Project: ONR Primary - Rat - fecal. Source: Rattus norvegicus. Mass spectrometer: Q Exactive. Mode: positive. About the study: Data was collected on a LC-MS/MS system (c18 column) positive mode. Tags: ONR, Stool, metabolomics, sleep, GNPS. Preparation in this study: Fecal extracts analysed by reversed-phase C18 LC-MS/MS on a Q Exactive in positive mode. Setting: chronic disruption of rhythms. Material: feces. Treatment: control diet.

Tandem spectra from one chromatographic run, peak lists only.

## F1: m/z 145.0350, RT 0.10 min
122.0193 , 100;
121.9661 , 31;
102.9703 , 12;
97.0077 , 9;
84.9598 , 76

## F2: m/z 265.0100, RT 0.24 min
241.9998 , 7;
219.9848 , 15;
218.9838 , 100;
205.0019 , 5;
200.9729 , 17;
190.9886 , 10;
177.0071 , 16;
162.9916 , 15;
158.9966 , 32;
144.9809 , 17;
144.0478 , 10;
134.9968 , 4;
122.0713 , 41;
116.9859 , 14;
98.9753 , 34;
84.9597 , 5

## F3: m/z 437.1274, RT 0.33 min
437.1257 , 100;
162.0765 , 8;
138.0549 , 19;
81.0541 , 4

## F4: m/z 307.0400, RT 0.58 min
307.0398 , 8;
208.0418 , 29;
207.0386 , 100;
206.0561 , 11;
205.0421 , 16;
170.0723 , 8

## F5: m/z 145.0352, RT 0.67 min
122.0193 , 100;
121.9661 , 12;
102.9702 , 14;
97.0077 , 10;
84.9598 , 70;
72.0810 , 13

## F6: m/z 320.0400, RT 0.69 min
320.0365 , 34;
284.9967 , 4;
257.0038 , 4;
221.0375 , 5;
204.0306 , 6;
203.0258 , 100;
193.0413 , 5;
175.0311 , 11;
168.0567 , 15;
161.0918 , 5;
116.0704 , 6

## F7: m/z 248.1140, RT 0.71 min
248.1143 , 100;
231.1693 , 2;
230.1030 , 16;
224.9265 , 2;
220.7734 , 2;
215.0819 , 3;
210.9208 , 3;
192.9107 , 16;
174.9002 , 7;
84.9600 , 11

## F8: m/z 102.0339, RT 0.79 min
97.0077 , 9;
84.9598 , 100;
74.0603 , 5;
71.9522 , 15;
56.9653 , 22;
55.0547 , 4

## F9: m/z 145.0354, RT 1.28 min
122.0193 , 100;
121.9664 , 18;
102.9703 , 11;
97.0079 , 7;
84.9599 , 71

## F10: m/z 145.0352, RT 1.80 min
122.0193 , 100;
121.9663 , 21;
120.9808 , 6;
102.9704 , 9;
97.0077 , 9;
84.9598 , 75

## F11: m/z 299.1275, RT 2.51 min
299.1259 , 96;
175.0750 , 57;
163.0757 , 7;
149.0600 , 23;
137.0600 , 10;
123.0441 , 100;
102.0191 , 5;
54.0497 , 4

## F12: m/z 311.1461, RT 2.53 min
311.1465 , 100;
251.1801 , 8;
159.8659 , 7;
107.0488 , 8;
74.0028 , 6;
70.0652 , 9

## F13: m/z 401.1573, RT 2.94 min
401.1564 , 100;
387.6523 , 7;
375.2942 , 6;
193.9042 , 7;
191.1301 , 6;
115.8473 , 5;
104.0858 , 5;
97.0019 , 7;
71.0303 , 5;
62.0527 , 5

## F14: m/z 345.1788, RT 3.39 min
345.1778 , 61;
328.1711 , 9;
327.1675 , 100;
202.0847 , 12;
190.0835 , 33;
178.0848 , 9;
70.0657 , 10

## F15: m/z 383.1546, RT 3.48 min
383.1555 , 100;
355.2581 , 9;
351.1309 , 11;
237.1595 , 12;
232.0321 , 10;
226.0442 , 59;
225.1651 , 10;
182.0817 , 11;
180.1012 , 11;
147.0440 , 14;
142.9387 , 9;
68.9771 , 8

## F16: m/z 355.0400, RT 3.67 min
355.0451 , 100;
323.0967 , 8;
296.2813 , 9;
213.7778 , 8;
171.1168 , 7;
161.0981 , 7;
139.8464 , 8;
67.0548 , 8;
52.9697 , 6

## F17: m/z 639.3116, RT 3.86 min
639.3152 , 10;
515.2287 , 6;
514.2287 , 44;
470.2367 , 16;
390.1469 , 6;
389.1449 , 50;
346.1584 , 11;
345.1552 , 100;
224.0659 , 82;
212.0661 , 58

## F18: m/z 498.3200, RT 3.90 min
498.3251 , 5;
480.3152 , 6;
462.3045 , 20;
445.2963 , 5;
444.2966 , 5;
435.3293 , 5;
434.3253 , 37;
427.2834 , 16;
416.3150 , 16;
398.3063 , 26;
380.2928 , 6;
337.2537 , 5;
166.0869 , 5;
161.1328 , 5;
159.1175 , 5;
108.0478 , 100;
98.0603 , 5;
90.0373 , 6

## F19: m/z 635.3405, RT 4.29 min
332.1659 , 9;
331.1628 , 100;
327.1681 , 17;
206.0789 , 21;
204.0637 , 16;
202.0839 , 49;
148.0733 , 20

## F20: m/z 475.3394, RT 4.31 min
475.3426 , 100;
453.8234 , 3;
435.2063 , 18;
389.7167 , 3;
334.1645 , 3;
277.0838 , 4;
151.0632 , 3;
100.9588 , 3;
99.9780 , 3;
95.0859 , 3;
70.9606 , 2

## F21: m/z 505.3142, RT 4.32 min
505.3102 , 100;
379.2421 , 6;
303.8998 , 7;
288.1027 , 6;
194.0115 , 6;
161.9682 , 6;
161.1330 , 6;
159.0811 , 6;
108.0441 , 6;
107.0857 , 8;
96.8854 , 7;
91.9107 , 6

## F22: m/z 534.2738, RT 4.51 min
511.2576 , 34;
493.2505 , 13;
466.2592 , 7;
465.2527 , 69;
448.2487 , 4;
447.2422 , 64;
429.2300 , 34;
411.2215 , 22;
363.2362 , 7;
362.2327 , 100;
344.2223 , 23

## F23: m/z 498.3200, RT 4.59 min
462.3028 , 8;
445.2993 , 5;
444.2909 , 8;
427.2833 , 4;
426.2816 , 4;
383.2957 , 4;
353.2494 , 4;
335.2380 , 13;
317.2281 , 5;
174.0956 , 4;
124.0428 , 63;
95.0855 , 5;
92.0530 , 27;
90.9771 , 5;
81.0703 , 6;
75.0267 , 100

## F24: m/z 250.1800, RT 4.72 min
250.1776 , 100;
247.2565 , 4;
215.1400 , 3;
207.1174 , 4;
92.0579 , 4;
91.0543 , 5

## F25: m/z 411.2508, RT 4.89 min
411.2470 , 100;
393.2775 , 7;
244.0568 , 6;
225.1644 , 6;
169.1011 , 7;
159.1168 , 10;
145.1018 , 8;
133.1013 , 6;
131.0852 , 7;
121.1019 , 7;
119.0859 , 7;
107.0859 , 9;
95.0857 , 5;
85.9761 , 5

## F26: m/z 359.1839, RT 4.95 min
359.1828 , 100;
341.1714 , 8;
323.2387 , 5;
308.1607 , 5;
161.1329 , 7;
119.0857 , 5;
107.0855 , 6;
95.0856 , 11;
93.0700 , 5;
81.0701 , 6

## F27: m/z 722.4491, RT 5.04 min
430.2691 , 40;
305.1857 , 30;
288.1572 , 5;
287.1751 , 6;
181.1046 , 6;
180.1019 , 100;
168.1021 , 13

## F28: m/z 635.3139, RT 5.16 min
635.3128 , 4;
510.2281 , 13;
456.2174 , 10;
385.1447 , 5;
367.1548 , 31;
350.1465 , 8;
349.1440 , 100;
343.1415 , 10;
331.1364 , 21;
254.0699 , 4;
242.0697 , 6;
224.0595 , 22;
180.1019 , 5;
164.0471 , 5

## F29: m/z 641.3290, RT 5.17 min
349.1502 , 9;
338.1539 , 5;
337.1498 , 59;
315.1677 , 18;
224.0660 , 100;
212.0660 , 35

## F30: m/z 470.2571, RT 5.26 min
470.2570 , 4;
448.2453 , 13;
447.2424 , 100;
429.2310 , 24;
180.1021 , 12

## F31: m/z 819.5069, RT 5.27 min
448.2463 , 13;
447.2424 , 100;
429.2325 , 21

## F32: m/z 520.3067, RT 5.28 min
520.3065 , 100;
390.7554 , 2;
244.1506 , 2;
181.1420 , 2;
91.9118 , 2

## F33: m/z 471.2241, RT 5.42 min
466.2581 , 7;
465.2525 , 12;
448.2456 , 6;
447.2421 , 17;
436.2527 , 12;
435.2484 , 100;
429.2359 , 6;
413.2678 , 10;
80.9481 , 67

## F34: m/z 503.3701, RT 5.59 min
503.3736 , 100;
435.2500 , 25;
273.2219 , 5;
187.1132 , 7;
90.9638 , 5;
84.0653 , 4;
81.0701 , 5;
57.0646 , 4

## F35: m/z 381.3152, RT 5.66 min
381.3124 , 54;
363.3047 , 9;
299.2356 , 13;
281.2260 , 11;
273.2199 , 8;
265.1943 , 7;
253.1962 , 8;
251.1794 , 55;
225.1643 , 24;
223.1491 , 7;
183.1171 , 14;
171.1173 , 7;
169.1010 , 100;
145.1013 , 32;
143.0858 , 11;
131.0851 , 7;
109.1014 , 7;
91.9117 , 8

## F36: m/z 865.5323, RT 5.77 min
474.2447 , 4;
473.2412 , 40;
437.2643 , 16;
82.9452 , 9;
80.9481 , 100

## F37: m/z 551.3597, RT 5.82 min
260.1844 , 6;
259.1799 , 37;
180.1020 , 100;
136.1121 , 55

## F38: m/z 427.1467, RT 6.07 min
360.1637 , 10;
359.1600 , 100;
149.0964 , 27

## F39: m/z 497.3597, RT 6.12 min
497.3639 , 100;
217.9964 , 6;
184.0741 , 43;
144.8654 , 5;
101.8937 , 6

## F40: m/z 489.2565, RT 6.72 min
489.2571 , 15;
422.2738 , 16;
421.2687 , 100;
90.9767 , 26;
82.9451 , 59;
80.9480 , 25

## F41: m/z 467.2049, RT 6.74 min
467.2037 , 100;
422.2683 , 5;
421.2704 , 76;
356.0852 , 5;
355.0807 , 33;
311.0891 , 30;
242.9549 , 23;
198.9647 , 55;
90.9767 , 93;
62.9821 , 16

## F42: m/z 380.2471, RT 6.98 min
357.2310 , 55;
340.2236 , 7;
339.2211 , 100;
322.2150 , 4;
321.2105 , 71;
289.9035 , 5;
80.9481 , 5

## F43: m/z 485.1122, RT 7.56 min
485.1128 , 100;
381.8782 , 2;
380.3010 , 2;
330.0709 , 3;
321.2762 , 3;
179.7890 , 2;
119.0275 , 2;
96.9390 , 2;
89.0604 , 2;
76.9081 , 2;
73.9546 , 2;
68.0131 , 2;
64.9779 , 3

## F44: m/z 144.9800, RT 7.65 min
144.9822 , 5;
121.9662 , 100;
103.9556 , 12;
62.9295 , 19

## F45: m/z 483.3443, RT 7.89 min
483.3376 , 100;
465.3336 , 5;
384.2956 , 6;
383.2932 , 55;
215.1276 , 4;
200.0847 , 4;
193.2303 , 5;
145.8184 , 4;
69.0844 , 3;
64.9780 , 8

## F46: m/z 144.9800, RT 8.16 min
144.9823 , 6;
121.9662 , 100;
103.9557 , 12;
62.9295 , 18

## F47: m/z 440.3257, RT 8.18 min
440.3263 , 100;
305.2809 , 4;
299.9164 , 3;
206.9231 , 2;
158.0340 , 18;
107.0854 , 2;
101.1212 , 2;
90.9767 , 11;
82.0094 , 2;
73.9233 , 2;
67.0562 , 2

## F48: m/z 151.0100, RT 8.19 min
139.8704 , 6;
133.9750 , 22;
131.9753 , 7;
115.9649 , 24;
113.9644 , 34;
111.0204 , 23;
97.0928 , 6;
97.0096 , 48;
95.0858 , 8;
88.0045 , 100;
87.0042 , 66

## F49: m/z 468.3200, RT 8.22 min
468.3198 , 100;
374.2904 , 6;
319.2612 , 12;
245.8674 , 5;
187.0363 , 5;
150.0655 , 6;
91.9114 , 7;
75.0143 , 5

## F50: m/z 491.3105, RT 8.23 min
491.3120 , 100;
443.2109 , 6;
383.2887 , 7;
341.2435 , 29;
252.1561 , 8;
158.9649 , 11;
105.8680 , 6;
90.9771 , 15

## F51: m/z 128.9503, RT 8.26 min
128.9534 , 26;
111.9687 , 38;
88.0759 , 41;
87.0191 , 6;
86.0065 , 100;
85.0071 , 59;
77.0014 , 7

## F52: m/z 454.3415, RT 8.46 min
454.3421 , 100;
305.2813 , 6;
279.7843 , 1;
271.7295 , 2;
213.0880 , 2;
177.1465 , 2;
172.0502 , 16

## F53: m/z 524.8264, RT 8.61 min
490.5266 , 8;
484.1633 , 8;
472.9376 , 8;
440.7358 , 8;
320.8643 , 27;
252.8759 , 69;
184.8889 , 100;
116.9502 , 6;
96.9508 , 6;
88.0061 , 6

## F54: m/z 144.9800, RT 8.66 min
144.9822 , 6;
121.9662 , 100;
103.9556 , 13;
62.9295 , 21

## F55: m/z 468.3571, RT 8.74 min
468.3575 , 100;
433.0956 , 1;
425.9202 , 1;
411.9179 , 1;
305.2811 , 9;
195.9709 , 2;
186.0657 , 11;
154.1293 , 1;
128.9538 , 1;
102.8954 , 1;
73.9285 , 1;
60.0538 , 1

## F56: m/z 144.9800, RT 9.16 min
144.9823 , 6;
121.9662 , 100;
103.9556 , 13;
62.9295 , 19

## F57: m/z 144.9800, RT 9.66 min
144.9823 , 6;
121.9662 , 100;
103.9556 , 12;
62.9295 , 19

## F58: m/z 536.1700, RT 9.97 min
415.0375 , 8;
359.0280 , 8;
344.9769 , 13;
300.0619 , 13;
299.0616 , 100;
283.0313 , 6;
281.0506 , 13;
263.9579 , 8;
239.0956 , 11;
225.0440 , 6;
223.0649 , 5;
195.9706 , 10;
167.0556 , 40;
149.0451 , 17;
91.0574 , 24;
73.0472 , 12

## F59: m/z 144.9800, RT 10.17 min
144.9823 , 7;
121.9662 , 100;
103.9557 , 11;
62.9295 , 19

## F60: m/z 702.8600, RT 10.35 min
398.3950 , 6;
226.9517 , 100;
158.9643 , 64;
124.9001 , 4;
90.9767 , 53;
66.9665 , 5

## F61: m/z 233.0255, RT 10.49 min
147.0142 , 16;
105.0038 , 8;
104.0081 , 100;
87.9769 , 63;
69.9021 , 5

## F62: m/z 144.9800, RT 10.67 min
144.9821 , 6;
121.9662 , 100;
103.9556 , 12;
62.9295 , 19

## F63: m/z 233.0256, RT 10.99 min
171.8244 , 5;
150.9257 , 6;
147.0141 , 24;
117.9344 , 5;
111.1238 , 5;
105.0035 , 11;
104.0084 , 100;
87.9771 , 49

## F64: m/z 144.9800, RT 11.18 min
144.9822 , 6;
121.9662 , 100;
103.9556 , 13;
62.9295 , 19

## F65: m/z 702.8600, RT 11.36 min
465.8882 , 6;
256.7787 , 5;
226.9518 , 100;
158.9644 , 64;
92.8722 , 5;
90.9767 , 63

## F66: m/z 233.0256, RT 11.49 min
150.1531 , 6;
147.0145 , 25;
145.1347 , 6;
141.1718 , 5;
137.8514 , 6;
105.0037 , 6;
104.0084 , 100;
87.9772 , 56;
57.9221 , 5

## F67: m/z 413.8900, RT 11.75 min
292.9771 , 5;
282.8907 , 5;
277.9097 , 8;
158.9645 , 26;
94.0466 , 5;
90.9767 , 100;
82.9240 , 5;
64.9778 , 19;
60.0221 , 5;
57.9546 , 4

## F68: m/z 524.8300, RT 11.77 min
403.7552 , 5;
320.8643 , 25;
252.8768 , 79;
237.0704 , 5;
228.8271 , 5;
184.8891 , 100;
64.9777 , 5

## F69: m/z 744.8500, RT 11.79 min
404.9161 , 6;
336.9273 , 23;
226.9518 , 5;
200.9523 , 100;
158.9644 , 5;
90.9770 , 5;
64.9778 , 56

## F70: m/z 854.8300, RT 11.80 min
761.9058 , 4;
753.5374 , 5;
686.1302 , 5;
526.1833 , 5;
514.8906 , 6;
446.9056 , 5;
378.9149 , 26;
373.9788 , 5;
310.9274 , 25;
242.9401 , 28;
226.9513 , 6;
200.9519 , 47;
174.9531 , 100;
158.9646 , 16;
120.9363 , 4;
91.9126 , 7;
90.9766 , 21;
64.9777 , 30

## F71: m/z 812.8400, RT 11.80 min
404.9154 , 8;
336.9260 , 21;
226.9524 , 8;
200.9523 , 100;
158.9647 , 8;
90.9768 , 8;
64.9778 , 60

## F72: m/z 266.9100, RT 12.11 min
257.0169 , 8;
248.9016 , 10;
243.9007 , 8;
220.9065 , 100;
220.8841 , 31;
211.9591 , 8;
210.9219 , 15;
202.8954 , 16;
202.8752 , 8;
192.9116 , 17;
174.9005 , 16;
84.9601 , 14;
54.9051 , 5

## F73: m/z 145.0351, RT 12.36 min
126.9550 , 4;
122.0192 , 100;
121.9662 , 46;
103.9554 , 5;
102.9702 , 4;
97.0077 , 6;
84.9598 , 29;
62.9295 , 8

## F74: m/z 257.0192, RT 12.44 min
246.8985 , 7;
192.9100 , 14;
189.0324 , 45;
186.9233 , 9;
149.8468 , 8;
111.0894 , 100;
84.9598 , 15;
53.9376 , 6
